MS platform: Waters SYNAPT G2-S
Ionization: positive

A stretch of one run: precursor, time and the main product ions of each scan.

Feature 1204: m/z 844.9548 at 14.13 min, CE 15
110.0725 977
120.0824 562
129.1031 999
201.1212 495
281.0968 588
756.0215 495
777.3778 639
781.5878 495
784.5652 477
793.5540 459
810.9120 457
813.3800 488
816.4418 450
825.5522 495
832.0706 510
832.5494 606
835.5743 562
840.4471 451
840.5628 724
842.3276 821
843.0446 455
843.1446 499

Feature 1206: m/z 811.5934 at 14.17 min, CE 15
110.0726 780
129.1037 999
130.0519 408
136.0762 446
181.0985 289
186.1238 263
226.1543 312
596.6666 281
686.3959 528
686.9619 322
708.6818 278
723.8728 379
732.2476 359
749.3661 320
764.8086 416
765.3559 294
780.1381 320
784.6972 302
787.6326 484
794.2380 297
802.8096 289
807.7342 268

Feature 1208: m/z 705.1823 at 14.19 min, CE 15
704.1963 14
705.1830 999

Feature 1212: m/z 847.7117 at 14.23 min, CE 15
110.0719 999
129.1010 551
130.0488 315
379.1786 265
718.8284 342
726.6339 274
731.9198 285
747.3585 277
778.8901 333
811.5149 291
820.5130 265
824.0460 299
824.6394 449
827.9780 536
829.7949 404
830.1490 363
832.1087 413
832.1969 480
834.9841 482
836.3743 397
837.9415 380
841.6131 474

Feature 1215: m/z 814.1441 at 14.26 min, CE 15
110.0714 999
120.0801 509
120.0835 172
129.0689 174
129.1022 718
136.0769 339
212.1035 219
251.1455 207
742.9434 170
770.8792 226
773.1551 235
775.7303 239
787.7054 169
789.0725 175
789.4319 184
795.2271 221
795.6798 190
797.0793 203
798.3575 166
798.9705 204
804.0743 239
814.1361 210

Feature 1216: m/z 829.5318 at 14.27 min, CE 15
120.0810 425
129.1022 647
221.0810 637
221.0898 391
266.9970 421
281.0510 799
341.0223 539
355.0646 999
355.0713 857
356.0731 382
648.0288 373
696.3635 344
714.7224 399
773.5014 430
786.5329 407
788.0562 376
788.5998 451
801.4013 406
814.4016 365
814.7032 390
819.0972 370
824.0427 390

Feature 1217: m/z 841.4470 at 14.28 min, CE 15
110.0727 815
120.0806 999
129.1012 901
155.0814 667
226.1186 483
484.4891 397
712.3303 397
735.5661 470
748.3575 513
754.3710 390
778.6625 517
791.8750 458
792.4318 502
799.6105 529
800.2651 692
802.9642 427
810.3350 698
823.1933 476
825.3954 541
829.0993 461
836.3501 393
837.5724 639

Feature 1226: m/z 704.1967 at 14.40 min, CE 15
100.8728 29
104.0329 29
108.1396 32
113.0133 26
129.1022 46
132.9691 50
194.7998 28
226.2426 66
273.8596 35
296.8175 30
307.9950 32
470.0331 28
483.1104 397
484.1097 33
484.1182 52
485.1192 27
584.1464 55
584.1627 105
585.1604 49
587.2919 29
700.7006 27
704.1973 999

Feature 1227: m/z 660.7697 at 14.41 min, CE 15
110.0726 359
129.0659 362
129.1024 999
130.0460 331
226.1203 410
250.1201 298
327.0783 305
437.1478 761
439.2062 472
551.3253 310
559.2809 269
566.1932 431
570.3343 336
585.2415 285
590.3358 327
606.9111 298
609.3069 272
630.3257 324
635.9147 368
655.5382 822
655.9451 543
657.9253 298

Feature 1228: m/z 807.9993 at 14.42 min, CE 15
110.0724 826
129.1018 999
235.1169 425
538.5735 331
633.3153 335
732.3925 356
734.1438 482
748.7297 516
749.5723 467
757.0174 543
759.6194 341
764.7402 368
778.8836 359
779.6337 362
780.4186 353
783.3966 335
790.1732 485
793.2480 479
795.9479 381
801.8506 571
802.1074 937
804.1604 599

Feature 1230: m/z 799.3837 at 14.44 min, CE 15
120.0792 594
129.1016 775
183.1487 450
235.1169 624
655.4930 450
670.3015 539
677.1359 587
697.0231 553
711.6136 450
725.4992 438
758.6863 535
759.1564 535
774.8920 565
775.4934 641
777.2359 453
779.9122 438
783.2843 632
783.9562 695
788.8704 590
791.3883 600
794.4562 999
796.3982 479

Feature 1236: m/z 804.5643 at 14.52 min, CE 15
110.0720 608
129.0669 325
129.1005 596
130.0503 396
136.0773 340
237.1318 463
608.3437 342
638.3314 437
725.3677 434
725.8275 322
728.6267 366
741.8499 372
743.6557 505
747.3776 323
750.3486 351
770.3738 328
780.6473 372
782.4073 419
792.3614 413
795.5627 475
795.6853 918
796.3929 999

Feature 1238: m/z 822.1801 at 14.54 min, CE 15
110.0708 462
120.0819 855
129.1034 999
136.0753 913
169.0956 522
190.0192 387
400.0038 392
739.3975 582
746.3994 582
760.3646 440
771.4175 556
772.4591 430
776.9875 426
793.5380 519
802.9489 365
808.4561 371
808.6633 643
816.5595 378
817.1343 374
819.9669 734
820.2297 838
820.3011 389

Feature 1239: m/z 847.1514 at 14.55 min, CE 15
110.0722 999
129.1031 938
136.0750 575
363.2142 521
542.8762 619
724.3370 474
750.4149 485
757.8964 492
775.8375 575
783.0112 456
795.2526 514
797.1944 702
803.0392 514
808.7772 481
817.4368 706
823.2407 730
829.0455 785
830.0126 474
838.7687 623
839.2432 890
839.2858 547
844.9177 662

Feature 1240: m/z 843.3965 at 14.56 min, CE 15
110.0730 857
129.1014 614
183.1516 506
637.2997 718
643.4941 692
655.5457 912
768.0635 735
785.4106 670
792.8772 524
797.7280 722
802.7042 575
803.2525 822
811.1097 528
812.7894 675
816.4119 605
822.8859 999
825.4019 547
825.6758 519
830.1371 558
834.1337 653
836.0665 497
841.2760 714

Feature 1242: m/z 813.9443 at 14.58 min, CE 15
110.0722 579
120.0827 758
129.1021 999
159.0929 340
715.5675 481
729.1287 379
735.5135 302
761.6202 475
772.6656 588
775.3807 308
778.9094 805
780.7393 407
789.0170 481
794.4085 300
804.2287 298
806.0433 378
806.1882 334
806.2057 307
808.0865 360
809.6348 517
811.4512 539
812.3871 344

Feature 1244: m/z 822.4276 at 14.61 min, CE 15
120.0818 925
126.9787 575
129.1022 976
136.0733 999
146.8562 354
167.1214 376
183.1125 440
305.9206 518
766.1801 498
773.5043 389
778.8929 440
780.8801 506
781.6736 598
782.4625 392
797.3107 493
799.3893 351
807.9765 569
810.3510 497
813.1143 340
816.7084 363
820.6623 383
822.4182 428

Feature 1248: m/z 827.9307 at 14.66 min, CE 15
110.0717 549
120.0824 871
127.0398 806
129.1021 694
136.0767 810
144.0656 709
145.0494 535
162.0756 999
167.0797 353
355.1566 334
504.1889 403
691.8716 447
709.3969 344
720.3858 375
720.6075 486
738.9971 350
749.3943 367
789.1990 370
792.2408 495
796.8123 347
810.2908 407
825.4976 428

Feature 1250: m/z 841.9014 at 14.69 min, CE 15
110.0715 403
120.0799 300
126.9009 309
129.1018 307
129.1326 301
136.0747 389
174.1093 283
229.1527 285
764.6428 266
772.3716 999
796.2570 353
803.0938 394
808.1812 336
815.6622 423
817.3882 277
819.4343 416
825.3981 269
826.0396 342
826.2975 979
828.9658 290
829.3783 286
829.9141 269

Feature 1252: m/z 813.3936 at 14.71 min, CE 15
101.0716 354
110.0711 596
115.0861 437
120.0826 666
129.1022 999
130.1055 360
136.0764 941
331.1576 342
529.9426 525
686.3947 559
743.7103 397
764.2926 477
772.7928 342
775.5052 354
783.2634 382
785.9567 480
794.1867 342
794.9387 542
798.9514 362
799.4818 365
804.0115 411
805.9553 340

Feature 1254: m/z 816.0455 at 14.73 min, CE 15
110.0729 999
129.1039 908
136.0766 894
192.0652 672
506.2878 570
750.2349 649
751.8519 549
755.6145 564
755.8536 533
756.0648 614
769.3860 537
787.8879 755
789.3884 591
791.4615 595
798.8073 746
799.2062 572
801.2634 606
805.5501 626
806.0580 661
808.3135 580
811.6968 583
814.3878 723

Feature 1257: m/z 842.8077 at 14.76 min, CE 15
110.0692 467
110.0723 900
120.0812 999
129.1015 980
136.0769 855
614.3641 505
644.8555 443
738.3696 490
742.3937 462
745.8832 635
802.7435 420
819.6447 481
825.6365 547
825.8854 487
826.1406 487
836.1918 471
836.3317 496
838.2651 455
838.4268 522
839.5504 433
840.3774 579
840.4104 688

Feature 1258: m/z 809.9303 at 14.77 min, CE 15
109.0305 510
120.0811 594
126.0558 999
127.0407 396
129.1015 611
136.0745 643
144.0655 590
156.0680 798
163.0583 416
473.2141 401
621.3565 477
676.3626 754
703.0501 788
730.3493 574
740.2830 481
758.7413 406
762.3157 474
770.4783 515
792.2127 437
798.6409 519
807.1922 710
807.7715 386

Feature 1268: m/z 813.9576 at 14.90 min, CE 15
110.0704 253
118.1450 184
120.0816 417
129.1024 999
136.0770 421
171.8730 169
226.1205 182
240.1360 292
277.1140 209
354.7141 194
644.3518 739
644.8397 171
675.7722 168
686.3596 212
686.7856 213
707.6341 366
764.6678 191
764.9434 283
773.0864 222
796.9212 186
801.4894 214
813.9465 178

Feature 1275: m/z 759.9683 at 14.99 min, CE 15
120.0816 217
129.1025 488
136.0749 181
147.0635 328
207.0311 235
221.0844 492
266.9983 183
281.0486 999
281.0559 287
282.0510 990
283.0500 456
324.9826 144
341.0105 247
341.0200 318
342.0189 609
343.0104 224
355.0682 239
416.0328 142
430.0845 150
629.8622 152
644.3558 160
663.9516 153

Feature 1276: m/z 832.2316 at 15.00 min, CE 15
120.0814 197
129.1038 183
147.0674 243
149.0466 94
221.0831 573
222.0886 108
223.0847 93
224.1002 88
267.0002 458
281.0511 938
282.0536 101
283.0464 101
326.9668 207
341.0180 408
355.0687 999
356.0663 270
356.0732 171
357.0676 129
628.3122 86
775.4056 132
805.9708 106
811.9408 88

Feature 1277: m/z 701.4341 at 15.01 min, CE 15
120.0823 792
129.1049 999
130.0506 438
136.0776 856
163.0845 391
195.1163 385
226.1201 900
239.1530 492
523.9163 503
614.3308 524
645.1410 637
649.7384 449
651.0311 535
652.8515 540
654.0881 668
656.0226 497
662.3804 743
668.8287 910
673.0934 722
689.3158 535
696.6339 497
699.8622 412

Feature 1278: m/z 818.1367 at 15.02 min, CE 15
120.0817 944
129.1033 999
136.0758 913
226.1193 646
532.8013 345
637.5192 363
655.8814 500
694.7065 435
715.2787 351
720.5828 329
735.8893 612
745.6322 463
767.5491 521
769.5493 537
785.4258 342
788.5699 354
806.5427 441
806.6909 624
810.3956 497
812.4542 332
812.6394 463
813.4261 413

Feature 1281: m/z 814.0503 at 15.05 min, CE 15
110.0735 459
120.0801 909
129.1009 999
136.0771 564
226.1199 893
282.2192 659
371.2022 535
638.3649 451
644.3450 503
644.8388 599
708.7962 541
729.4124 448
733.6795 473
757.0083 507
773.1740 436
787.3986 450
798.9780 646
804.6516 581
805.9525 489
808.0660 485
810.6375 844
814.0409 934

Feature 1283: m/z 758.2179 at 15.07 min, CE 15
129.1036 82
147.0652 239
149.0463 49
207.0324 210
221.0835 307
222.0858 72
266.9995 166
281.0507 999
282.0514 244
283.0480 110
324.9861 71
326.9659 153
341.0173 473
342.0169 167
343.0117 64
355.0689 201
355.0763 54
415.0343 110
417.0391 51
429.0888 96
503.1014 95
758.2158 81

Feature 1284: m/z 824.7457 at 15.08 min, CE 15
110.0721 371
129.1023 999
136.0753 662
183.1497 448
195.1129 314
602.1668 440
662.5763 285
677.6674 261
687.5517 266
712.8088 379
719.9445 401
721.3923 374
759.0287 266
764.8035 406
775.3610 266
776.5920 278
782.3414 379
810.3087 377
813.1931 488
816.1051 288
818.5850 263
820.0068 261

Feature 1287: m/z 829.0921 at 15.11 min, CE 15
129.1022 195
155.0791 63
162.0755 73
207.0339 109
221.0858 336
240.1303 109
260.8799 83
266.9985 215
281.0508 569
341.0170 261
355.0691 708
400.9844 125
415.0387 67
429.0869 92
520.2552 81
722.6396 73
773.3635 66
779.6797 62
804.1989 91
823.0869 65
827.4372 137
829.0914 999

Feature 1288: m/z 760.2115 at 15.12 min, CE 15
147.0662 259
149.0459 148
207.0334 342
221.0847 256
222.0848 167
266.9973 156
281.0502 999
282.0518 566
283.0486 612
324.9875 101
326.9660 171
341.0161 329
342.0173 348
343.0169 319
355.0695 131
356.0700 108
416.0373 115
417.0362 113
430.0884 116
431.0848 114
504.1054 111
760.2219 136

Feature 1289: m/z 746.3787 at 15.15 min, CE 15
116.0716 413
129.1028 915
132.0829 475
136.0757 999
138.0527 419
169.0957 653
199.1697 424
201.1274 469
340.6859 419
491.7872 410
586.8273 508
587.3398 419
612.7734 419
637.2197 441
647.0903 436
702.3992 452
705.5783 525
709.2015 419
712.3373 458
718.3925 575
722.8011 419
728.3787 519

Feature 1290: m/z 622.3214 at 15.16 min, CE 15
129.1020 999
156.0727 322
164.0845 438
193.0950 365
195.0744 681
240.1357 390
261.1655 370
371.6899 376
385.2020 410
398.6792 370
448.7351 342
452.2664 404
507.0034 643
556.2597 363
559.9189 581
562.8604 821
585.8177 376
598.6114 459
607.6455 753
613.3199 342
615.0321 527
617.3373 417

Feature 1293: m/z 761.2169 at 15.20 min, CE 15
147.0661 442
149.0634 195
207.0314 253
209.0300 126
221.0846 387
222.0795 104
223.0842 206
267.0010 213
281.0498 999
282.0524 767
283.0498 665
284.0491 212
326.9647 154
341.0187 313
342.0184 196
343.0147 472
344.0142 221
355.0671 140
357.0651 157
417.0273 126
418.0277 116
505.1049 184

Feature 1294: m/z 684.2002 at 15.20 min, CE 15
147.0663 271
149.0453 142
207.0316 253
207.0362 88
208.0325 85
221.0848 378
266.9981 247
281.0515 204
324.9870 98
341.0173 999
342.0195 320
343.0157 135
355.0710 270
356.0696 100
400.9873 75
401.9843 74
429.0813 220
429.0899 297
430.0909 116
431.0809 78
431.0915 80
684.1989 83

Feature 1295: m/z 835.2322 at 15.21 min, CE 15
207.0322 197
221.0841 860
222.0839 325
223.0848 157
266.9981 430
268.0007 176
268.9973 224
281.0511 999
282.0473 251
282.0546 331
283.0465 357
341.0194 235
343.0199 218
355.0685 928
356.0649 475
356.0742 456
357.0669 930
358.0667 248
417.0311 158
831.4547 143
835.2231 168
835.2411 179

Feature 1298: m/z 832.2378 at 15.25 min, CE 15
147.0662 183
149.0451 53
207.0326 193
221.0843 496
222.0848 138
223.0833 54
266.9997 363
267.9982 59
281.0505 819
282.0500 225
283.0459 81
326.9663 112
341.0171 295
342.0182 97
343.0151 51
355.0696 999
356.0699 390
357.0670 161
400.9848 111
415.0367 108
429.0860 104
832.2322 104

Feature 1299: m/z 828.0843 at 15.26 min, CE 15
129.1031 880
144.0663 459
145.0516 591
156.0625 340
162.0738 537
221.0864 423
306.1191 806
341.0204 390
342.1397 616
355.0663 479
562.3186 535
654.6017 364
679.3647 360
742.1992 416
789.0515 357
790.7220 360
802.2219 412
804.4037 353
809.4164 512
813.0823 364
825.2513 482
828.0863 999

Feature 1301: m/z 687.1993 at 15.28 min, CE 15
138.0546 174
147.0670 430
150.0462 177
207.0309 483
208.0323 225
221.0834 381
223.0816 246
268.9973 200
341.0178 999
342.0184 935
343.0198 898
344.0237 177
355.0694 322
356.0705 487
357.0631 223
357.0727 195
429.0882 210
430.0821 287
430.0935 283
431.0841 350
625.1924 214
677.3514 238

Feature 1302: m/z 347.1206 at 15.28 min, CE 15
105.0329 50
124.0781 97
130.0874 78
135.1072 47
136.0624 999
137.0454 85
137.0587 80
137.0652 140
149.0721 53
157.0995 43
167.1243 47
178.0628 47
193.0323 50
199.0862 52
209.1096 45
240.2735 47
246.1356 50
251.0979 53
254.2453 70
255.1618 47
256.2550 58
263.1664 52

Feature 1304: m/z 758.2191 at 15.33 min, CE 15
147.0661 208
149.0454 72
207.0325 269
221.0853 255
222.0864 58
266.9978 86
281.0508 999
282.0517 220
283.0499 133
324.9850 66
326.9647 123
341.0178 403
342.0122 70
342.0199 67
355.0692 154
356.0706 53
415.0361 178
417.0345 46
429.0874 109
503.1050 112
505.1044 49
758.2214 112

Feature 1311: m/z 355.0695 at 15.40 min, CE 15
136.0614 69
192.9788 109
206.9942 61
222.9367 100
223.9378 93
250.9673 875
251.9668 98
252.9458 72
252.9606 52
252.9801 66
266.9988 999
267.9930 93
268.0000 191
268.9977 130
285.0065 78
322.8938 63
324.9808 67
324.9911 158
326.9630 127
341.0080 52
341.0215 92
341.2749 71

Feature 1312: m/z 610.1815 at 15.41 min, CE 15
130.0512 161
147.0666 428
177.0320 136
207.0341 184
221.0794 311
221.0856 542
222.0828 132
231.0380 136
231.0454 834
235.0220 208
265.0164 165
266.9996 773
268.0013 401
281.0502 972
283.0492 127
326.9669 190
355.0667 999
355.0761 468
356.0738 281
357.0728 186
400.9860 396
416.0381 140

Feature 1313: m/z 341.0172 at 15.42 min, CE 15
126.1291 90
183.1730 103
183.9356 72
205.0470 76
240.2317 999
241.2310 110
241.2371 175
266.0185 67
282.9435 150
296.2952 214
296.9164 141
296.9228 84
322.3143 66
324.9759 128
324.9878 496
325.9631 65
325.9788 121
326.9663 427
326.9825 160
326.9955 67
327.1234 94
327.9673 200

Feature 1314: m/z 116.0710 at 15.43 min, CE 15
107.3537 999

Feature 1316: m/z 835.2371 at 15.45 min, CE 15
147.0659 346
149.0485 141
207.0307 291
221.0845 635
222.0861 279
223.0805 306
267.0010 380
267.9988 265
268.9991 204
281.0512 999
282.0511 575
283.0509 539
341.0168 284
342.0194 146
343.0149 252
355.0685 833
356.0693 777
357.0674 794
358.0667 361
359.0658 152
416.0371 147
835.2327 317

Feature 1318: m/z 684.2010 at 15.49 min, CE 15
147.0648 141
147.0688 69
207.0326 328
221.0850 352
222.0856 66
223.0821 65
266.9993 354
281.0509 310
282.0508 96
324.9857 149
341.0173 999
342.0135 117
342.0227 183
343.0112 83
343.0183 157
355.0692 495
357.0651 85
400.9837 76
401.9831 74
429.0875 458
430.0900 192
431.0779 111

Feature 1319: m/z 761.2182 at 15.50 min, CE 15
147.0655 323
148.0646 156
149.0453 148
207.0318 269
221.0846 405
223.0836 177
281.0492 842
281.0568 210
282.0534 613
283.0481 999
284.0485 219
327.9667 150
328.9600 190
341.0179 415
342.0164 345
343.0140 357
344.0166 200
357.0715 139
416.0348 143
417.0328 158
505.1015 152
761.2245 127

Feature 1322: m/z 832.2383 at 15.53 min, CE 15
147.0664 207
149.0456 60
207.0288 72
207.0338 187
221.0845 454
222.0870 78
266.9983 323
267.9978 56
281.0510 825
282.0518 195
283.0468 68
324.9870 61
326.9641 128
341.0183 287
342.0201 78
355.0695 999
356.0697 309
357.0659 191
400.9806 65
415.0352 102
429.0884 89
832.2380 99

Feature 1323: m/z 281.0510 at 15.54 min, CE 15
178.9664 208
178.9994 175
191.0023 779
192.9850 141
203.0036 281
205.0182 443
206.9979 192
207.0346 522
210.9914 142
222.9381 184
248.9836 552
248.9899 999
249.9923 203
250.9680 507
250.9828 153
251.9705 217
265.0148 303
265.0201 852
266.0190 207
267.0012 587
267.0194 201
281.0505 487

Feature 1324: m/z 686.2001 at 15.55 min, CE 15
147.0667 540
207.0311 305
207.0361 240
208.0317 302
221.0844 625
266.9956 168
268.9986 181
281.0504 287
282.0558 259
325.9888 178
341.0185 999
342.0121 297
342.0204 453
343.0150 708
344.0215 220
355.0687 367
356.0725 333
357.0695 231
429.0891 286
430.0865 441
431.0853 553
686.2029 237

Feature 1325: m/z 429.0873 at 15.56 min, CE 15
147.0668 604
148.0674 48
149.0448 174
190.9997 57
207.0282 110
207.0371 64
248.8038 48
303.7101 43
311.2962 133
324.9804 340
324.9910 168
325.3293 58
325.9842 230
325.9967 45
326.9621 304
326.9815 88
341.0165 999
342.0195 230
343.0201 87
359.0305 48
400.9773 44
414.3482 58

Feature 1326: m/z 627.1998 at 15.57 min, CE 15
104.0461 78
124.0169 200
126.0559 119
142.0283 84
162.0762 999
219.1271 132
268.0541 92
268.0607 250
269.2437 87
283.2572 139
288.1104 117
297.2024 78
342.1431 128
347.1120 89
386.0880 82
447.1320 619
447.9676 171
470.2834 113
478.3155 106
487.1785 85
488.3319 78
572.3055 109

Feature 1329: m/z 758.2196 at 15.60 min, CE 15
147.0660 200
207.0281 53
207.0337 135
221.0791 54
221.0851 215
266.9973 104
281.0508 999
282.0515 262
283.0490 110
326.9659 157
341.0168 375
341.0262 61
342.0170 132
343.0134 63
355.0676 180
415.0362 173
429.0877 165
431.0845 48
503.1091 86
504.1063 65
505.1071 51
758.2164 115

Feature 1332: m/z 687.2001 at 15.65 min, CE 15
207.0342 532
209.0316 248
221.0838 772
222.0883 398
223.0835 235
266.9998 300
268.9919 399
281.0485 313
282.0529 428
283.0491 257
341.0129 529
342.0182 710
343.0114 999
355.0723 237
356.0714 482
357.0734 236
358.0660 211
429.0803 212
430.0813 287
430.0925 270
431.0847 614
432.0842 249

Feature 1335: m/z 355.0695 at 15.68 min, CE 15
222.9328 57
222.9388 97
224.9310 36
250.9674 679
251.9655 74
251.9703 117
252.9646 108
257.2055 29
266.9988 999
267.9991 192
268.9803 79
268.9907 51
268.9992 117
285.0039 30
286.0076 50
296.9128 47
314.9271 36
324.9862 214
325.9931 59
326.9588 80
326.9695 100
341.0161 93

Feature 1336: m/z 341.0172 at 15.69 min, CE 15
114.9512 126
167.0869 51
177.0603 47
200.0695 52
220.0758 40
226.1081 50
240.2312 639
242.2882 319
252.9466 46
263.0107 43
265.0214 58
281.0470 55
282.0460 61
283.0527 39
296.9185 97
308.9533 45
324.9860 249
325.0002 40
325.9792 127
325.9887 70
326.9658 999
341.0177 46

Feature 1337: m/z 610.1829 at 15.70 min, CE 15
147.0667 274
149.0449 80
207.0343 82
221.0838 449
222.0827 74
231.0425 171
248.9897 59
265.0179 55
266.9981 683
267.9983 174
268.9947 116
281.0504 575
282.0531 63
326.9655 114
355.0697 999
356.0704 247
357.0630 215
400.9780 110
400.9895 196
402.9832 57
415.0414 94
610.1825 57

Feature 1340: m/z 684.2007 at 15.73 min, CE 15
147.0662 283
207.0321 498
208.0355 67
221.0849 401
222.0856 80
266.9959 160
267.0027 138
267.9985 50
281.0458 81
281.0521 247
282.0515 63
324.9848 161
341.0172 999
342.0176 320
343.0152 219
355.0697 345
356.0687 169
400.9850 115
429.0871 366
430.0841 256
431.0861 127
684.1986 150

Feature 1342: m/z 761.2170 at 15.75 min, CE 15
147.0644 172
147.0688 140
149.0465 97
207.0319 189
208.0345 138
221.0815 157
221.0878 108
223.0824 171
281.0521 999
282.0499 417
283.0487 655
327.9652 145
328.9626 128
341.0170 228
342.0138 124
343.0138 346
355.0688 150
356.0698 112
357.0662 125
417.0389 111
505.1104 111
761.2147 124

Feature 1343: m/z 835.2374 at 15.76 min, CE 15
147.0656 367
149.0453 160
207.0307 159
221.0850 571
222.0809 191
222.0870 156
223.0833 224
266.9992 414
268.9958 298
281.0500 730
282.0546 214
283.0490 423
341.0163 248
342.0169 224
343.0146 170
355.0713 999
356.0688 608
357.0666 961
358.0666 280
359.0657 155
537.4832 152
563.4957 211
